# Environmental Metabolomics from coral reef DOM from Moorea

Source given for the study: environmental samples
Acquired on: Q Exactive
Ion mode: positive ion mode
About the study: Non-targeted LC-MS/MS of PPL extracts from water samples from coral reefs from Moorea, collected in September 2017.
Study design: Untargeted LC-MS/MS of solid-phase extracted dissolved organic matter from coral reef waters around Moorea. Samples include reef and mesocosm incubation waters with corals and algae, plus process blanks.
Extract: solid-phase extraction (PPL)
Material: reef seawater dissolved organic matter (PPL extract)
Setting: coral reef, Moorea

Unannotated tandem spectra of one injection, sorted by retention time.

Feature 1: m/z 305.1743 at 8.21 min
107.0854 22
145.1012 24
157.1012 21
159.1171 21
163.0752 23
185.1326 21
203.1068 21
225.1849 59
227.1428 22
245.1169 22
245.1535 22
259.1690 22
287.1641 47
305.1741 100

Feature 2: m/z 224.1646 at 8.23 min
136.0758 3
138.0914 3
141.9586 2
152.1068 3
155.9747 5
159.9692 3
163.0990 3
164.1067 20
177.9562 3
178.1223 4
182.1262 2
200.9722 3
206.1540 69
224.1646 100

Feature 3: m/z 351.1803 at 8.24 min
95.0855 43
107.0854 58
119.0856 51
133.1009 43
145.1014 59
157.1013 45
159.1169 49
255.1382 43
273.1487 52
315.1952 46
319.1537 44
333.1692 60
333.2063 51
351.1782 100

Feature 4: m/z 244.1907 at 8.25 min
81.0700 7
83.0856 9
93.0699 7
107.0855 6
111.0805 4
121.1012 4
149.1325 31
159.1168 6
166.1590 23
167.1431 15
177.1273 4
184.1696 5
194.1537 5
212.1645 100

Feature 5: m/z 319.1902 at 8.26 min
107.0855 18
121.1011 17
133.1011 20
145.1013 19
157.1013 19
171.1166 19
199.1123 18
199.1483 17
227.1426 19
273.1487 16
273.1846 20
301.1429 20
301.1796 40
319.1901 100

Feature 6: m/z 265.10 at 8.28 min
95.0854 58
119.0855 52
121.1009 48
145.1016 57
151.1118 63
159.1167 78
173.0959 52
187.1122 63
191.1070 51
205.1225 100
219.1375 65
233.1170 74
247.1321 72
247.1690 48

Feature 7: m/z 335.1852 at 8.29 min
107.0855 25
121.1010 20
133.1012 20
157.1014 20
159.1169 24
161.0965 20
175.1119 20
187.1121 23
257.1526 21
271.1694 21
299.1636 21
303.1583 41
317.1747 39
335.1842 100

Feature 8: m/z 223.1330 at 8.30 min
83.0857 35
95.0856 20
97.0285 44
107.0856 100
119.0856 24
121.1013 33
125.0962 56
135.1168 26
145.1011 24
163.0578 20
163.1118 52
165.0911 24
181.1223 65
223.1330 57

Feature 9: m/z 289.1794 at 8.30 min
85.0283 18
133.1012 25
145.1014 21
151.0753 54
159.1170 17
171.1170 18
183.1166 18
185.1330 17
187.1119 17
229.1223 21
229.1586 19
271.1331 16
271.1689 100
289.1789 76

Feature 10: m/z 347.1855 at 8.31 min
81.0701 16
93.0699 16
107.0856 15
123.0805 17
145.1011 16
159.1166 16
269.1541 19
283.1693 22
287.1642 21
301.1799 19
311.1632 15
315.1588 16
329.1749 46
347.1846 100

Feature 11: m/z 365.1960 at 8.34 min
107.0854 35
109.0649 32
119.0856 32
121.1010 30
135.0804 30
157.1012 37
269.1534 33
287.1644 36
301.1803 32
315.1585 32
333.1685 35
347.1852 55
348.1883 32
365.1945 100

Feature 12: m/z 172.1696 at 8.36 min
109.1012 2
116.1070 18
130.1591 18
148.9772 1
172.1696 100

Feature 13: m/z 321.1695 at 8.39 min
93.0699 15
107.0856 29
109.0648 15
119.0854 16
173.0957 16
215.1434 16
229.1219 18
243.1384 18
261.1483 17
275.1642 20
289.1429 19
303.1584 27
303.1945 24
321.1681 100

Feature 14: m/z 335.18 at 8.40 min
109.0646 25
109.1013 32
119.0856 32
133.1012 28
145.1013 26
147.1166 27
157.1009 26
243.1377 27
257.1533 29
271.2048 35
289.1796 26
317.1747 48
317.2118 28
335.1841 100

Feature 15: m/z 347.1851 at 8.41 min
83.0492 11
95.0853 14
101.0599 11
109.1012 11
119.0857 12
133.1011 12
157.1010 11
283.1692 15
287.1646 14
301.1792 13
311.1638 13
315.1592 14
329.1747 28
347.1855 100

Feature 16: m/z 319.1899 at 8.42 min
95.0855 18
119.0855 19
121.1011 21
145.1012 37
161.0959 17
163.1117 30
171.1169 19
227.1423 18
231.9952 21
259.1684 19
273.1847 17
283.1690 23
301.1794 63
319.1899 100

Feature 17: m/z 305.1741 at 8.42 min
107.0855 23
119.0857 18
145.1011 21
157.1010 22
159.1165 22
163.0753 18
171.1170 20
213.0911 36
227.1429 25
243.1865 21
245.1538 29
259.1689 25
287.1639 52
305.1737 100

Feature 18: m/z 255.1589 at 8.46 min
95.0855 5
107.0856 5
109.1012 16
125.0961 6
135.0805 5
137.0961 7
139.0753 12
149.1326 11
151.1482 9
167.1430 8
191.1427 4
193.1588 4
195.1379 100
255.1594 9

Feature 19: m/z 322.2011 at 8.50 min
83.0493 6
119.0855 8
133.1015 3
171.1168 3
173.0955 4
187.1118 9
189.1272 4
227.1428 6
241.1591 6
259.1686 4
269.1537 6
287.1638 100
305.1740 29
322.2032 15

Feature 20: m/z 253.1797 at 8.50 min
89.0597 100
97.0647 5
109.0648 5
129.0909 4
133.1010 4
147.1167 4
161.1325 8
165.0912 10
165.1276 4
179.1430 31
189.1273 4
221.1184 8
221.1534 18
253.1797 25

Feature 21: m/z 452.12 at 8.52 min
109.1013 3
121.1010 3
123.0806 3
138.1277 96
288.2321 7
290.2475 24
324.2086 5
347.1855 4
385.2007 3
389.1931 6
403.1725 3
416.1445 5
417.2341 4
452.1212 100

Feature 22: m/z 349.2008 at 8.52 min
93.0699 29
107.0853 26
109.0650 23
119.0855 24
123.0803 24
133.1015 23
145.1009 24
171.1167 26
187.1112 24
271.1691 32
313.1795 34
331.1535 25
331.1907 51
349.2008 100

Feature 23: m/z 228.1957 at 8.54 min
81.0700 27
83.0857 9
91.0542 7
93.0699 7
95.0855 37
105.0698 8
109.1012 8
119.0855 13
133.1012 13
161.1324 20
179.1431 9
196.1695 27
211.1692 14
228.1960 100

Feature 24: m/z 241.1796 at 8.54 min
81.0700 9
93.0700 6
95.0855 18
107.0855 4
109.1012 8
115.0755 5
121.1013 6
135.1170 4
151.1481 5
161.1323 4
196.1701 4
223.1690 4
224.2016 4
241.1815 100

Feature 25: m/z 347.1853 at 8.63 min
121.1011 23
133.1010 15
145.1012 16
159.1171 30
201.1277 19
205.1224 16
221.1533 18
229.1226 17
241.1587 13
247.1321 14
269.1535 16
287.1645 17
329.1738 30
347.1844 100

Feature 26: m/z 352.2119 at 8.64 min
84.0809 18
86.0965 100
119.0855 10
121.1012 12
130.0863 20
132.1019 8
147.0804 8
147.1168 13
165.0910 36
165.1275 18
175.1116 7
183.1015 13
193.1223 22
352.2126 70

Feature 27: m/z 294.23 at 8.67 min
99.1168 1
171.1380 100
259.1688 2

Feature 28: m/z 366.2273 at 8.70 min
85.0285 38
86.0965 100
107.0854 20
119.0855 20
121.1011 20
132.1020 32
133.1011 23
147.1169 25
189.1273 38
217.1224 38
235.1328 31
331.1905 21
349.2009 23
366.2272 80

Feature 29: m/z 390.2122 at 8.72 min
83.0492 5
95.0493 3
101.0599 6
111.0441 16
127.0753 3
129.0545 11
147.0654 3
155.0703 41
173.0810 100
183.1015 4
227.1265 6
245.1377 5
355.1904 3
373.1863 91

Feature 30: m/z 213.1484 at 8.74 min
81.0699 5
83.0857 6
88.0758 4
93.0701 4
107.0856 4
109.0649 6
111.0806 4
121.1010 4
127.0754 100
135.1168 6
139.0753 12
153.1272 4
195.1381 53
213.1457 19

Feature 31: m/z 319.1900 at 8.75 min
107.0854 24
119.0855 18
121.1011 18
133.1012 20
145.1009 20
157.1010 24
165.0909 17
171.1167 19
185.1324 18
273.1835 21
287.1641 20
301.1429 19
301.1793 46
319.1894 100

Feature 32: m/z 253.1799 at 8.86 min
81.0701 4
85.0649 6
95.0492 84
107.0856 4
119.0856 6
121.1012 10
127.0754 100
145.1014 5
159.1170 4
161.1328 5
181.0860 6
185.1324 4
203.1432 4
221.1536 6

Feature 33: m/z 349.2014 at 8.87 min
107.0856 25
193.0860 33
203.1067 31
211.1482 34
219.1019 41
221.1167 28
229.1226 28
257.1537 80
271.1696 32
275.1641 31
285.1852 46
313.1802 31
331.1905 59
349.2008 100

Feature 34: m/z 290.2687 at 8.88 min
81.0699 1
85.1013 1
86.0602 2
88.0758 8
95.0856 1
104.0707 1
118.0864 3
121.1013 1
122.0812 8
228.2331 1
230.1178 2
242.2480 45
272.2594 3
290.2703 100

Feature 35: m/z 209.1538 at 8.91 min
81.0702 34
93.0700 22
95.0856 80
105.0700 34
107.0857 100
121.1013 24
131.0856 30
133.1013 70
149.1326 24
151.1118 33
153.0911 24
173.1326 51
191.1432 31
209.1540 57

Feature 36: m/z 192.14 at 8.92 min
91.0542 2
100.0757 6
119.0492 100
121.0046 20
130.0099 45
135.0202 2
139.0152 8
144.0247 5
149.0236 4
150.0269 3
151.0285 9
153.0258 3
158.0419 2
192.1383 81

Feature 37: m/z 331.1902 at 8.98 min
81.0701 12
95.0856 13
99.0442 13
107.0854 15
109.1012 16
111.0805 13
133.1012 16
159.0805 17
225.1646 13
285.1848 14
295.1697 13
299.0440 22
313.1799 25
331.1900 100

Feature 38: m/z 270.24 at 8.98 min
88.0758 2
226.2168 3
229.1625 2
270.2427 100

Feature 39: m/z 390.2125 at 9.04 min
83.0493 7
86.0966 14
101.0598 12
111.0441 39
129.0547 20
132.1020 10
147.0653 6
169.0861 15
187.0966 91
226.1442 5
227.1279 11
245.1383 8
294.2057 3
373.1861 100

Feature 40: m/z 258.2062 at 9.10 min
81.0700 8
83.0856 6
93.0699 3
95.0855 7
97.1012 5
107.0855 7
121.1012 6
163.1481 20
173.1325 8
180.1746 22
181.1586 9
198.1852 4
208.1696 4
226.1802 100

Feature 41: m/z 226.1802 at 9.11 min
81.0701 28
83.0856 25
84.9598 14
95.0855 24
97.1012 15
107.0855 22
121.1013 16
162.0077 17
163.1483 36
173.1322 10
180.1747 74
181.1588 10
198.1852 13
226.1807 100

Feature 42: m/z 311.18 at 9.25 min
100.1121 2
111.0441 5
134.0964 2
153.0548 8
154.0686 3
181.0497 4
181.1222 3
191.1067 6
209.1174 100
219.1017 2
237.1122 83
255.1227 17
293.1747 7
311.1838 7

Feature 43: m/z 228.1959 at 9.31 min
81.0700 42
83.0856 34
93.0699 12
95.0855 100
97.1011 26
109.1012 65
111.0804 10
119.0855 18
133.1011 22
147.1167 12
151.1481 11
175.1481 63
193.1586 25
228.1956 10

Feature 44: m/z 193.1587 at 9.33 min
81.0701 26
91.0543 12
93.0699 23
95.0856 42
105.0699 16
107.0855 17
109.1012 25
119.0856 33
133.1012 36
135.1168 13
147.1169 19
149.1326 18
175.1482 94
193.1585 100

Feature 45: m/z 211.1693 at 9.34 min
81.0701 49
83.0857 31
91.0543 13
93.0699 19
95.0856 100
97.1012 25
105.0699 15
109.1012 53
119.0856 30
133.1012 32
147.1169 15
175.1482 63
193.1588 24
211.1695 17

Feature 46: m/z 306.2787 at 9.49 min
85.1013 16
95.0856 2
109.1010 3
135.0804 7
163.1117 4
177.1271 3
180.1382 10
261.2212 16
265.1617 5
289.1797 3
306.2788 100

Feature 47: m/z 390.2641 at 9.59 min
86.0966 78
95.0492 49
105.0698 29
107.0855 38
119.0856 28
121.1013 26
123.1169 35
132.1021 40
133.1012 27
145.1013 33
157.1013 26
161.1325 29
226.1439 100
390.2693 82

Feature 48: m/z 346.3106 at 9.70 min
83.0857 1
100.1119 2
109.1011 2
114.0916 3
114.1278 30
135.0806 3
163.1120 2
177.1280 2
233.1901 39
234.1854 2
247.2060 2
284.2939 1
328.2988 3
346.3104 100

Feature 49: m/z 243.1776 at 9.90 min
77.0057 5
81.0700 11
83.0856 5
91.0213 2
95.0855 13
97.1012 7
109.1012 11
111.1168 4
119.0526 2
123.1168 7
133.0681 3
137.1324 4
193.1948 4
243.1774 100

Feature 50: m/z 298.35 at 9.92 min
85.1012 1
267.9993 1
282.0513 1
284.0303 3
298.3461 100

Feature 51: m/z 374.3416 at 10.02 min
83.0856 1
85.1012 11
114.1276 11
126.1275 2
127.1480 1
135.0803 3
166.1225 2
177.1272 1
191.1425 1
248.2005 2
261.2209 2
292.2627 2
356.3308 1
374.3408 100

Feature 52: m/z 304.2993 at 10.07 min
91.0542 42
212.2372 24
304.2992 100

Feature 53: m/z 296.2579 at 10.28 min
81.0700 44
83.0856 28
93.0699 30
95.0855 47
107.0855 31
109.1012 32
121.1011 31
135.1167 41
153.1273 72
233.2264 19
243.2106 19
261.2211 33
279.2315 100
296.2586 19

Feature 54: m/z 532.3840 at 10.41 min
87.0442 12
89.0598 100
121.0648 41
133.0859 72
147.0803 14
149.0963 8
165.0911 29
177.1124 21
209.1166 14
233.1899 30
277.2157 49
321.2427 11
403.2330 35
515.3583 37

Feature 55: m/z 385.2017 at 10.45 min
81.0701 2
95.0104 3
95.0856 3
107.0857 2
109.1013 3
133.1013 1
144.9930 32
201.1641 2
263.1982 8
275.2000 7
285.1841 1
313.1803 100
367.3192 4
385.2012 42

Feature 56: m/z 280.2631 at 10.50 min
81.0700 91
83.0856 50
95.0855 100
97.1012 41
109.1012 71
119.0855 26
121.1011 28
123.1168 35
133.1011 38
147.1168 26
161.1325 25
245.2262 63
263.2367 59
280.2630 37

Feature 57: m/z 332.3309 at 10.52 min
91.0542 37
119.0855 1
240.2685 24
332.3307 100

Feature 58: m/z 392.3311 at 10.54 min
129.0182 10
157.0132 1
185.0808 10
259.1538 3
392.3310 100

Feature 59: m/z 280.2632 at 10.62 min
81.0700 90
83.0856 51
93.0699 24
95.0855 100
97.1011 38
109.1011 65
119.0855 26
121.1011 29
123.1167 30
133.1011 35
147.1167 26
245.2262 52
263.2366 48
280.2628 29

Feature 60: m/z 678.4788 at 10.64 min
85.1013 19
87.0442 20
89.0598 100
121.0648 15
131.0703 9
133.0859 69
147.0805 10
149.0963 7
165.0911 10
177.1122 22
247.2056 23
291.2315 35
335.2580 7
661.4547 8

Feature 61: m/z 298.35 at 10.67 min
81.0701 1
85.1012 1
95.0854 1
96.0887 1
109.1011 1
110.1044 1
123.1167 1
124.1203 1
248.2451 1
298.3462 100

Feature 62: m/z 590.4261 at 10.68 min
85.1012 22
87.0441 14
89.0597 100
121.0647 27
133.0859 72
147.0803 11
149.0961 9
165.0910 17
177.1122 22
247.2054 25
270.3151 17
291.2314 42
447.2582 9
573.3995 15

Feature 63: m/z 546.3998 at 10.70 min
85.1012 22
87.0441 11
89.0597 100
121.0648 42
133.0859 78
147.0804 13
149.0961 9
165.0910 27
177.1122 24
209.1173 13
247.2055 26
291.2314 40
403.2326 22
529.3734 19

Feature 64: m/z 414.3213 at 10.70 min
85.1012 21
89.0597 49
93.0698 8
121.0647 69
133.0858 26
147.0803 6
165.0909 45
177.1121 7
209.1171 12
247.2053 6
271.1536 100
291.2311 5
397.2946 6
414.3234 14

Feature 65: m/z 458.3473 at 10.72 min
85.1012 26
89.0597 88
93.0698 8
121.0647 78
133.0858 70
147.0804 11
165.0909 54
177.1121 12
209.1171 22
227.1275 6
247.2054 19
291.2313 25
315.1799 100
441.3211 27

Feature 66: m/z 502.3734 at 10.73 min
85.1013 19
89.0597 100
121.0647 65
133.0859 75
135.0802 11
147.0805 15
149.0961 14
165.0910 43
177.1123 22
209.1169 17
247.2054 14
291.2313 31
359.2064 47
485.3472 22

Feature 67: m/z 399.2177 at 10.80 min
81.0699 1
83.0855 1
95.0853 2
101.0959 1
107.0854 1
109.0261 4
109.1011 1
121.1012 1
158.0010 1
159.0088 100
199.0733 3
263.1982 8
313.1805 78
399.2196 61

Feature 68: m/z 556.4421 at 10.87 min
85.1013 15
87.0441 5
89.0598 100
117.0911 11
131.0706 8
133.0860 57
177.1123 20
213.2218 4
257.2470 9
270.3155 14
371.2274 5
418.9953 7
489.0546 7
539.4156 11

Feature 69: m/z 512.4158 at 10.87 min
85.1013 17
87.0442 4
89.0598 100
97.1013 4
111.1169 4
117.0910 6
133.0860 58
177.1122 18
221.1387 3
257.2474 8
301.2733 5
327.2013 10
447.3467 3
495.3893 14

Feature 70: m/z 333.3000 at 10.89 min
85.1013 56
89.0598 100
91.0541 3
95.0857 4
107.0704 6
107.0854 3
119.0856 3
121.1010 3
133.0860 21
147.1170 4
151.0966 59
161.1325 4
187.1478 4
283.2418 15

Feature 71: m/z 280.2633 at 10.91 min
81.0701 80
83.0857 55
95.0856 100
97.1012 43
107.0855 23
109.1012 71
121.1012 29
123.1169 37
133.1012 29
135.1168 26
149.1326 26
245.2264 70
263.2368 99
280.2631 74

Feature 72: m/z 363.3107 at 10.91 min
81.0701 2
85.1013 17
89.0598 100
95.0857 3
97.1012 3
107.0703 7
111.1169 2
133.0860 40
151.0967 6
177.1124 8
195.1228 21
251.0485 3
322.2276 6
331.2265 2

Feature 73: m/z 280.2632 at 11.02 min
81.0700 98
83.0856 50
95.0855 100
97.1012 41
109.1012 69
119.0854 24
121.1010 24
123.1168 36
133.1012 30
147.1167 25
161.1324 26
245.2261 67
263.2366 90
280.2621 76

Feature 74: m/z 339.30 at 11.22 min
81.0699 38
83.0857 30
95.0855 80
97.1011 23
109.1014 65
121.1013 34
123.1170 66
135.1170 27
137.1323 40
149.1326 27
163.1481 30
304.2647 33
305.2482 28
321.2899 100

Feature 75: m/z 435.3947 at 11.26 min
91.0543 1
93.0697 1
95.0855 2
109.1012 10
111.1169 2
119.0855 2
136.1122 2
137.0962 3
154.1227 100
171.1492 61
418.3691 2
435.3892 4

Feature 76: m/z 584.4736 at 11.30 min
83.0854 4
85.1013 16
87.0440 5
89.0598 100
97.1013 5
111.1169 3
117.0910 7
133.0860 54
177.1122 18
221.1387 3
285.2790 7
329.3035 3
371.2288 6
567.4473 8

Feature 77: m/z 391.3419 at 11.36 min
85.1012 18
89.0597 100
97.1015 3
107.0706 3
133.0858 31
151.0966 5
169.8035 3
195.1222 20
255.0710 3

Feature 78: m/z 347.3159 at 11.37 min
81.0700 3
85.1011 21
89.0598 100
107.0702 6
133.0861 26
149.1762 4
151.0970 30
163.1476 5
265.1189 4
297.2584 8

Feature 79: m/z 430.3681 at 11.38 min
81.0700 15
91.0540 10
93.0699 100
95.0856 9
105.0701 7
107.0858 5
109.1011 10
110.0962 10
133.1011 94
150.1277 11
151.1118 66
168.1383 31
245.2270 7
263.2371 9

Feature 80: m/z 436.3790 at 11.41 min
81.0696 2
93.0695 2
95.0856 4
109.1012 16
111.1166 2
119.0859 3
136.1120 2
137.0963 5
154.1227 94
172.1333 100
173.1172 2
418.3682 5

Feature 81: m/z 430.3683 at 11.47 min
81.0702 14
87.0443 4
91.0541 10
93.0699 100
95.0856 13
105.0699 6
107.0856 4
109.1010 6
110.0963 17
133.1012 82
150.1272 10
151.1118 61
168.1383 30
263.2367 5

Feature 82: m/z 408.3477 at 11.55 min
84.0808 4
94.0653 1
95.0492 2
109.0647 2
112.0757 86
126.0913 14
144.1019 100
144.1382 3

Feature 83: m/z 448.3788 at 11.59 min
81.0699 4
93.0702 3
95.0856 3
107.0853 3
109.1010 8
119.0856 3
121.1014 3
149.0959 3
154.1225 46
166.1228 5
172.8521 2
184.1336 4
186.1488 100
416.3533 7

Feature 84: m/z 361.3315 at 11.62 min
85.1013 11
89.0597 100
95.0851 4
117.9191 5
129.0184 18
133.0862 10
147.1163 4
151.0966 22
191.9379 5
220.9774 5
226.9534 5
255.0607 5
311.2716 9
357.1108 5

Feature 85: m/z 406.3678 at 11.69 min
88.0757 2
91.0540 6
93.0699 100
98.0962 2
105.0698 7
107.0853 2
109.1011 2
110.0965 17
133.1012 74
142.1229 3
150.1278 13
151.1118 60
168.1385 26
256.2633 77

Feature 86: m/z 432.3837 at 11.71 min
81.0700 6
91.0541 8
93.0699 100
98.0964 7
105.0698 7
107.0855 6
109.1013 5
110.0964 17
133.1011 80
150.1278 12
151.1118 61
168.1383 34
282.2788 14
432.3832 14

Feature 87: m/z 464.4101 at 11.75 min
91.0540 5
93.0699 100
95.0854 6
105.0699 6
107.0854 5
121.1013 4
125.0962 10
133.1011 73
151.1117 49
168.1381 15
182.1539 85
200.1644 80
282.2782 10
446.4000 5

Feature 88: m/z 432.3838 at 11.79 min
81.0700 6
91.0540 7
93.0699 100
105.0697 6
107.0855 4
109.1011 6
110.0964 16
133.1011 78
150.1277 11
151.1117 60
168.1383 43
265.2529 5
282.2785 18
432.3838 13

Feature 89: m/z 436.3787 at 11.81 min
81.0700 3
93.0701 1
95.0855 23
97.1012 12
112.1122 4
122.0965 3
123.0805 6
140.1070 57
172.1332 100

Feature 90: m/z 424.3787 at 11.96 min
95.0858 1
109.1011 8
119.0857 3
136.1118 1
137.0963 3
154.1227 60
186.1488 100

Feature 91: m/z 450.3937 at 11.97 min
81.0701 1
91.0541 3
93.0701 1
95.0856 5
109.1012 14
119.0856 3
121.1012 1
136.1120 3
137.0961 3
154.1227 68
186.1489 100
418.3690 4
450.3994 16
